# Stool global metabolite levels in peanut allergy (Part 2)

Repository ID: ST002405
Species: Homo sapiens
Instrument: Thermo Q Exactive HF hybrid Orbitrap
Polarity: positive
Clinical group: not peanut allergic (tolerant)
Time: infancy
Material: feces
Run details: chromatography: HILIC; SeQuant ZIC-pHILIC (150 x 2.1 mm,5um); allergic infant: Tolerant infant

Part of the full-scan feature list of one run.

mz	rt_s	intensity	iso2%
127.0506	276	4.0e5	-
252.1343	276	3.0e5	-
255.1338	276	2.8e5	-
622.2981	276	2.6e5	-
214.1077	276	2.3e5	-
90.0919	276	2.2e5	-
98.0606	278	6.4e5	-
245.0956	278	2.5e5	-
507.2806	278	2.3e5	-
236.2176	278	2.0e5	-
248.1141	279	8.1e5	-
237.1187	279	7.4e5	-
314.1818	279	7.2e5	-
234.9891	279	7.0e5	-
146.9805	279	6.5e5	-
81.0452	279	5.4e5	-
235.1656	279	5.3e5	-
281.1501	279	4.6e5	-
243.1340	279	4.0e5	-
155.0818	279	3.8e5	-
236.1853	279	3.5e5	-
235.0586	279	3.0e5	-
345.2133	279	2.8e5	-
391.2062	279	2.4e5	-
235.3772	279	1.8e5	-
522.3035	279	1.2e5	-
82.0530	281	7.5e5	-
388.1879	281	5.5e5	-
235.9109	281	4.5e5	-
491.2117	281	3.9e5	-
217.1178	281	1.2e5	-
243.0973	282	5.3e5	-
234.3310	282	4.8e5	-
338.0667	282	2.8e5	-
443.3182	284	3.8e5	-
314.1794	285	8.2e5	-
461.2353	285	6.3e5	-
81.0444	285	4.7e5	-
181.0975	285	4.5e5	-
107.8809	285	2.5e5	-
70.6961	285	1.9e5	-
138.5657	285	1.8e5	-
234.6236	285	1.7e5	-
235.2504	287	7.5e5	-
82.0521	287	6.7e5	-
238.1261	287	6.2e5	-
343.1855	287	4.1e5	-
131.0820	287	3.4e5	-
110.0700	287	3.3e5	-
258.1041	287	3.1e5	-
167.0818	287	3.1e5	-
207.1241	287	2.8e5	-
200.1112	287	2.7e5	-
176.0920	287	2.6e5	-
86.3632	287	2.3e5	-
77.9429	287	2.1e5	-
96.2241	287	1.9e5	-
121.7851	287	1.4e5	-
217.1553	289	3.4e5	-
171.1494	289	2.8e5	-
234.5260	289	2.4e5	-
235.7144	289	2.1e5	-
235.6159	289	2.0e5	-
248.1014	290	8.0e5	-
70.0650	290	6.7e5	-
470.2365	290	5.2e5	-
233.1509	290	4.5e5	-
231.1346	290	3.6e5	-
228.1254	290	3.6e5	-
463.2651	290	3.3e5	-
233.9992	290	3.1e5	-
472.2288	290	1.3e5	-
234.9901	292	7.5e5	-
248.0997	292	7.1e5	-
97.0403	292	6.2e5	-
210.0960	292	5.8e5	-
135.1018	292	4.6e5	-
323.1606	292	3.5e5	-
226.0586	292	3.4e5	-
201.1241	292	2.8e5	-
77.9397	292	1.3e5	-
227.1153	293	6.6e5	-
298.1772	293	5.6e5	-
230.1585	293	4.8e5	-
276.1343	293	3.3e5	-
234.6240	293	2.4e5	-
107.8733	293	2.0e5	-
70.6928	293	2.0e5	-
235.2483	295	8.1e5	-
235.0581	295	7.8e5	-
442.3176	295	7.7e5	-
168.1234	295	5.9e5	-
235.0759	295	5.0e5	-
151.0968	295	3.5e5	-
213.1237	295	2.9e5	-
511.2391	295	2.9e5	-
210.1128	295	2.8e5	-
269.1743	295	2.5e5	-
70.0657	296	5.5e5	-
351.1648	296	4.9e5	-
235.1893	296	4.0e5	-
235.9753	298	6.4e5	-
234.2678	298	5.9e5	-
234.3315	298	4.4e5	-
161.0925	298	3.0e5	-
451.2289	298	2.4e5	-
454.2656	298	2.3e5	-
107.8806	298	2.1e5	-
96.2255	298	1.2e5	-
235.2505	300	4.1e5	-
104.0711	300	3.7e5	-
148.0970	300	3.4e5	-
243.1341	300	2.9e5	-
504.2642	300	2.5e5	-
84.0448	300	2.1e5	-
86.3611	300	1.2e5	-
388.1884	301	7.8e5	-
506.2761	301	7.3e5	-
480.2557	301	5.5e5	-
86.0606	301	3.6e5	-
162.1128	301	3.1e5	-
342.1811	301	2.3e5	-
154.0866	301	2.2e5	-
234.2643	303	7.8e5	-
236.1834	303	5.1e5	-
227.1163	303	4.1e5	-
226.1808	303	3.8e5	-
218.0920	303	3.5e5	-
202.1804	305	6.9e5	-
187.1082	305	6.4e5	-
128.0707	305	4.0e5	-
292.2266	305	3.4e5	-
196.1165	305	3.1e5	-
86.0608	305	3.0e5	-
149.0712	305	2.6e5	-
214.1078	305	2.1e5	-
96.2207	305	1.5e5	-
239.1154	307	5.6e5	-
118.0868	307	3.9e5	-
481.2615	307	1.9e5	-
107.8773	307	1.9e5	-
152.1284	307	1.9e5	-
342.1829	307	1.5e5	-
227.1501	308	6.2e5	-
167.0817	308	5.6e5	-
156.0657	308	2.8e5	-
194.1180	308	2.1e5	-
268.1653	308	2.1e5	-
743.3943	308	2.1e5	-
142.0979	308	2.1e5	-
246.1336	308	1.9e5	-
96.2251	308	1.8e5	-
70.0656	310	7.7e5	-
125.0713	310	6.7e5	-
469.2754	310	6.0e5	-
506.2817	310	5.4e5	-
238.0513	310	4.7e5	-
188.0919	310	3.7e5	-
218.0930	310	3.3e5	-
254.9980	310	2.6e5	-
212.1396	310	2.6e5	-
247.1288	310	2.0e5	-
276.1442	310	1.9e5	-
216.1234	310	1.8e5	-
107.8785	310	1.6e5	-
256.0403	310	1.6e5	-
77.9424	310	1.6e5	-
86.3632	310	1.3e5	-
483.2909	311	8.4e5	-
100.0763	311	6.3e5	-
238.0537	311	3.9e5	-
140.0821	311	2.9e5	-
182.0305	311	2.6e5	-
264.6369	311	1.8e5	-
285.1446	311	1.7e5	-
237.2474	311	1.5e5	-
457.2747	313	7.9e5	-
300.3377	313	5.8e5	-
278.1296	313	5.7e5	-
474.2473	313	3.9e5	-
279.1447	313	3.3e5	-
253.1286	313	2.9e5	-
243.1342	313	2.8e5	-
308.1958	313	2.8e5	-
154.0734	313	2.6e5	-
254.1826	313	2.6e5	-
256.1135	313	2.5e5	-
228.1348	313	2.0e5	-
86.0970	313	2.0e5	-
296.1611	313	1.8e5	-
283.1080	313	1.8e5	-
116.0482	313	1.6e5	-
239.1158	315	5.5e5	-
290.2125	315	5.4e5	-
135.1019	315	5.1e5	-
469.2795	315	5.0e5	-
487.2853	315	4.3e5	-
132.1022	315	3.0e5	-
389.1895	315	2.8e5	-
144.0657	315	2.6e5	-
